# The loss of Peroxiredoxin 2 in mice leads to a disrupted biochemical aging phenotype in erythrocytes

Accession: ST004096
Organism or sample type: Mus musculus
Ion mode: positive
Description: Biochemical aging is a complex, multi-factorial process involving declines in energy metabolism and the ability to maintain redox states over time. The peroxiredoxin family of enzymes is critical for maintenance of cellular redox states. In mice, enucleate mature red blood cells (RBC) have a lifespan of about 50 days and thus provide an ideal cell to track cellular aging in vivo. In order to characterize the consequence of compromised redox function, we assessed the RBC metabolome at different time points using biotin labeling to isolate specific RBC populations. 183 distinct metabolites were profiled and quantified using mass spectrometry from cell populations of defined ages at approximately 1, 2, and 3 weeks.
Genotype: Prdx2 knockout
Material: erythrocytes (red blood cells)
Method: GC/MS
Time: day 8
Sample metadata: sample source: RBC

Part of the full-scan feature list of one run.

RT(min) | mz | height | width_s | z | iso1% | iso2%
13.48 | 221.1 | 6.7e4 | 2 | - | - | -
13.48 | 265.2 | 5.8e4 | 1 | - | - | -
13.48 | 325.1 | 5.8e4 | 2 | - | - | -
13.49 | 96.1 | 8.6e4 | 3 | - | - | -
13.49 | 132.7 | 7.7e4 | 1 | - | - | -
13.50 | 299.1 | 1.1e5 | 4 | 1 | 15 | 21
13.52 | 206.4 | 2.0e5 | 2 | - | - | -
13.52 | 205.3 | 8.2e4 | 2 | - | - | -
13.52 | 133.1 | 1.2e5 | 6 | - | - | -
13.52 | 55.0 | 6.7e4 | 2 | - | - | -
13.53 | 131.2 | 6.8e4 | 1 | - | - | -
13.53 | 204.2 | 8.0e4 | 1 | - | - | -
13.54 | 77.1 | 7.5e4 | 3 | - | - | -
13.54 | 74.0 | 1.1e5 | 1 | - | - | -
13.55 | 355.1 | 7.5e4 | 2 | - | - | -
13.55 | 68.9 | 6.6e4 | 3 | - | - | -
13.56 | 96.0 | 1.2e5 | 3 | - | - | -
13.56 | 119.0 | 8.9e4 | 2 | - | - | -
13.56 | 93.1 | 7.9e4 | 6 | - | - | -
13.56 | 267.2 | 7.1e4 | 3 | - | - | -
13.56 | 190.5 | 5.8e4 | 2 | - | - | -
13.58 | 341.2 | 1.3e5 | 5 | - | - | -
13.58 | 205.9 | 1.0e5 | 2 | - | - | -
13.58 | 299.3 | 8.9e4 | 3 | - | - | -
13.58 | 135.1 | 6.2e4 | 1 | - | - | -
13.59 | 221.2 | 1.1e5 | 2 | - | - | -
13.60 | 206.3 | 1.1e5 | 2 | - | - | -
13.60 | 204.9 | 5.8e4 | 3 | - | - | -
13.61 | 203.1 | 6.7e4 | 3 | - | - | -
13.62 | 149.1 | 1.1e5 | 1 | - | - | -
13.62 | 205.8 | 9.5e4 | 2 | - | - | -
13.62 | 146.3 | 7.5e4 | 4 | - | - | -
13.63 | 280.6 | 1.2e5 | 1 | - | - | -
13.64 | 72.5 | 2.2e5 | 5 | - | - | -
13.64 | 193.1 | 9.7e4 | 4 | - | - | -
13.64 | 190.4 | 7.6e4 | 1 | - | - | -
13.64 | 78.1 | 6.5e4 | 1 | - | - | -
13.64 | 177.1 | 6.1e4 | 2 | - | - | -
13.64 | 69.0 | 6.2e4 | 3 | - | - | -
13.64 | 95.1 | 6.0e4 | 4 | - | - | -
13.65 | 205.2 | 8.8e4 | 4 | - | - | -
13.65 | 267.1 | 7.5e4 | 1 | 1 | 21 | -
13.66 | 95.8 | 6.7e4 | 3 | - | - | -
13.67 | 327.0 | 7.4e4 | 1 | - | - | -
13.67 | 72.2 | 7.2e4 | 3 | - | - | -
13.68 | 117.1 | 6.2e4 | 4 | - | - | -
13.69 | 280.8 | 1.3e5 | 2 | - | - | -
13.69 | 74.1 | 1.2e5 | 3 | - | - | -
13.70 | 376.8 | 6.6e4 | 1 | - | - | -
13.70 | 149.0 | 6.1e4 | 2 | - | - | -
13.70 | 341.5 | 8.6e4 | 2 | - | - | -
13.70 | 77.0 | 7.2e4 | 4 | - | - | -
13.70 | 206.4 | 1.2e5 | 5 | - | - | -
13.71 | 133.1 | 8.9e4 | 7 | - | - | -
13.72 | 280.3 | 7.2e4 | 3 | - | - | -
13.72 | 429.3 | 6.0e4 | 2 | - | - | -
13.72 | 342.1 | 7.8e4 | 3 | - | - | -
13.72 | 355.2 | 6.7e4 | 4 | - | - | -
13.73 | 71.1 | 6.5e4 | 3 | - | - | -
13.73 | 177.1 | 5.8e4 | 1 | - | - | -
13.73 | 205.1 | 7.0e4 | 2 | - | - | -
13.73 | 192.1 | 5.9e4 | 2 | - | - | -
13.74 | 55.1 | 6.9e4 | 1 | - | - | -
13.74 | 129.0 | 9.3e4 | 4 | - | - | -
13.75 | 311.4 | 9.7e4 | 2 | - | - | -
13.75 | 283.2 | 7.3e4 | 3 | - | - | -
13.75 | 59.2 | 7.1e4 | 2 | - | - | -
13.76 | 193.3 | 7.5e4 | 4 | - | - | -
13.76 | 94.5 | 6.8e4 | 2 | - | - | -
13.76 | 72.2 | 8.8e4 | 3 | - | - | -
13.76 | 130.9 | 5.8e4 | 4 | - | - | -
13.77 | 299.2 | 1.1e5 | 6 | - | - | -
13.78 | 55.1 | 9.3e4 | 2 | - | - | -
13.78 | 221.1 | 8.6e4 | 11 | - | - | -
13.78 | 71.0 | 6.0e4 | 3 | - | - | -
13.79 | 133.2 | 1.2e5 | 3 | - | - | -
13.79 | 191.1 | 1.5e5 | 3 | - | - | -
13.79 | 190.2 | 7.3e4 | 2 | - | - | -
13.79 | 197.2 | 6.6e4 | 2 | - | - | -
13.79 | 146.0 | 6.2e4 | 2 | - | - | -
13.79 | 326.9 | 5.8e4 | 1 | - | - | -
13.80 | 283.2 | 1.0e5 | 2 | - | - | -
13.80 | 192.2 | 7.8e4 | 2 | - | - | -
13.80 | 54.9 | 6.5e4 | 2 | - | - | -
13.80 | 205.3 | 7.9e4 | 3 | - | - | -
13.80 | 93.1 | 6.1e4 | 3 | - | - | -
13.81 | 311.2 | 9.4e4 | 5 | - | - | -
13.81 | 95.2 | 6.9e4 | 9 | - | - | -
13.81 | 145.6 | 7.5e4 | 2 | - | - | -
13.82 | 267.1 | 8.0e4 | 3 | - | - | -
13.82 | 265.1 | 6.3e4 | 2 | - | - | -
13.82 | 72.4 | 1.4e5 | 1 | - | - | -
13.83 | 190.7 | 7.3e4 | 1 | - | - | -
13.83 | 67.0 | 6.1e4 | 2 | - | - | -
13.84 | 132.8 | 8.8e4 | 5 | - | - | -
13.84 | 191.1 | 1.2e5 | 2 | - | - | -
13.84 | 355.2 | 8.4e4 | 2 | - | - | -
13.85 | 129.2 | 7.6e4 | 2 | - | - | -
13.85 | 149.1 | 6.0e4 | 5 | - | - | -
13.85 | 131.1 | 5.9e4 | 4 | - | - | -
13.87 | 133.1 | 1.1e5 | 1 | - | - | -
13.87 | 267.1 | 8.5e4 | 2 | - | - | -
13.87 | 265.2 | 6.7e4 | 3 | - | - | -
13.88 | 283.2 | 9.0e4 | 4 | - | - | -
13.89 | 342.1 | 8.7e4 | 6 | - | - | -
13.90 | 429.1 | 8.5e4 | 1 | - | - | -
13.90 | 221.3 | 1.2e5 | 2 | - | - | -
13.90 | 119.0 | 7.2e4 | 1 | - | - | -
13.91 | 249.1 | 6.0e4 | 3 | - | - | -
13.91 | 282.0 | 1.1e5 | 2 | - | - | -
13.91 | 94.8 | 6.5e4 | 2 | - | - | -
13.92 | 132.8 | 1.4e5 | 3 | - | - | -
13.92 | 299.2 | 1.1e5 | 5 | - | - | -
13.92 | 57.2 | 8.3e4 | 1 | - | - | -
13.92 | 192.2 | 6.4e4 | 3 | - | - | -
13.92 | 329.1 | 6.0e4 | 2 | - | - | -
13.93 | 280.5 | 1.3e5 | 1 | - | - | -
13.93 | 119.3 | 8.0e4 | 2 | - | - | -
13.93 | 129.1 | 6.0e4 | 2 | - | - | -
13.93 | 67.0 | 5.8e4 | 2 | - | - | -
13.94 | 415.2 | 7.0e4 | 2 | - | - | -
13.95 | 71.3 | 7.0e4 | 4 | - | - | -
13.96 | 146.7 | 1.9e5 | 2 | - | - | -
13.97 | 97.1 | 6.8e4 | 2 | - | - | -
13.97 | 135.1 | 7.2e4 | 6 | - | - | -
13.97 | 356.2 | 6.4e4 | 2 | 1 | 33 | -
13.98 | 192.2 | 6.8e4 | 2 | - | - | -
13.98 | 148.6 | 6.6e4 | 1 | - | - | -
13.98 | 204.2 | 6.2e4 | 2 | - | - | -
13.99 | 326.4 | 6.1e4 | 1 | - | - | -
13.99 | 206.1 | 1.6e5 | 3 | - | - | -
13.99 | 55.1 | 1.1e5 | 4 | - | - | -
13.99 | 57.1 | 5.9e4 | 3 | - | - | -
14.00 | 343.0 | 6.1e4 | 2 | 1 | 26 | -
14.00 | 103.1 | 5.9e4 | 1 | - | - | -
14.01 | 341.2 | 1.2e5 | 1 | - | - | -
14.01 | 266.6 | 6.5e4 | 1 | - | - | -
14.02 | 327.0 | 8.5e4 | 4 | - | - | -
14.02 | 93.2 | 6.1e4 | 3 | - | - | -
14.02 | 265.1 | 6.0e4 | 4 | - | - | -
14.02 | 117.2 | 7.3e4 | 2 | - | - | -
14.03 | 191.1 | 1.7e5 | 10 | - | - | -
14.03 | 96.1 | 1.5e5 | 2 | - | - | -
14.03 | 146.2 | 7.5e4 | 2 | - | - | -
14.04 | 222.3 | 6.4e4 | 2 | - | - | -
14.05 | 429.1 | 9.3e4 | 1 | - | - | -
14.05 | 204.7 | 6.7e4 | 1 | - | - | -
14.05 | 192.1 | 6.0e4 | 5 | - | - | -
14.05 | 326.2 | 7.7e4 | 1 | - | - | -
14.06 | 80.9 | 7.1e4 | 2 | - | - | -
14.06 | 149.1 | 6.2e4 | 2 | - | - | -
14.06 | 209.1 | 2.0e5 | 14 | - | - | -
14.06 | 206.0 | 1.3e5 | 2 | - | - | -
14.06 | 343.1 | 6.9e4 | 1 | - | - | -
14.06 | 328.1 | 5.9e4 | 1 | - | - | -
14.06 | 190.5 | 1.1e5 | 2 | - | - | -
14.06 | 355.2 | 1.1e5 | 1 | - | - | -
14.06 | 92.9 | 9.5e4 | 3 | - | - | -
14.07 | 95.1 | 5.9e4 | 4 | - | - | -
14.08 | 280.4 | 9.6e4 | 2 | - | - | -
14.09 | 145.2 | 6.7e4 | 2 | - | - | -
14.09 | 178.4 | 6.8e4 | 2 | - | - | -
14.09 | 133.3 | 5.9e4 | 3 | - | - | -
14.10 | 328.1 | 6.2e4 | 2 | - | - | -
14.11 | 72.0 | 8.1e4 | 4 | - | - | -
14.11 | 163.1 | 6.1e4 | 3 | - | - | -
14.11 | 132.7 | 1.0e5 | 2 | - | - | -
14.11 | 119.0 | 6.7e4 | 2 | - | - | -
14.12 | 278.3 | 6.0e4 | 1 | - | - | -
14.12 | 71.1 | 7.8e4 | 1 | - | - | -
14.12 | 94.7 | 6.9e4 | 2 | - | - | -
14.13 | 77.1 | 7.9e4 | 1 | - | - | -
14.14 | 210.2 | 6.6e4 | 3 | - | - | -
14.15 | 163.2 | 6.1e4 | 1 | - | - | -
14.16 | 192.1 | 8.0e4 | 1 | - | - | -
14.16 | 204.4 | 6.8e4 | 2 | - | - | -
14.16 | 206.5 | 2.0e5 | 2 | - | - | -
14.16 | 190.6 | 1.4e5 | 1 | - | - | -
14.16 | 205.0 | 9.3e4 | 4 | - | - | -
14.16 | 354.5 | 6.6e4 | 2 | - | - | -
14.17 | 146.1 | 8.8e4 | 3 | - | - | -
14.17 | 69.1 | 8.4e4 | 4 | - | - | -
14.17 | 249.1 | 6.3e4 | 1 | - | - | -
14.17 | 117.0 | 5.9e4 | 2 | - | - | -
14.17 | 282.9 | 1.2e5 | 2 | - | - | -
14.18 | 135.1 | 9.0e4 | 2 | - | - | -
14.18 | 313.3 | 7.8e4 | 2 | - | - | -
14.18 | 250.8 | 6.5e4 | 1 | - | - | -
14.19 | 95.3 | 9.8e4 | 3 | - | - | -
14.19 | 97.0 | 7.8e4 | 3 | - | - | -
14.19 | 340.2 | 7.4e4 | 1 | - | - | -
14.19 | 117.3 | 6.5e4 | 1 | - | - | -
14.19 | 145.1 | 6.3e4 | 2 | - | - | -
14.20 | 149.2 | 7.9e4 | 4 | - | - | -
14.20 | 81.0 | 5.9e4 | 3 | - | - | -
14.20 | 191.1 | 1.7e5 | 10 | - | - | -
14.21 | 299.1 | 1.3e5 | 3 | - | - | -
14.21 | 115.0 | 6.0e4 | 6 | - | - | -
14.21 | 129.2 | 9.0e4 | 1 | - | - | -
14.21 | 429.2 | 1.2e5 | 2 | - | - | -
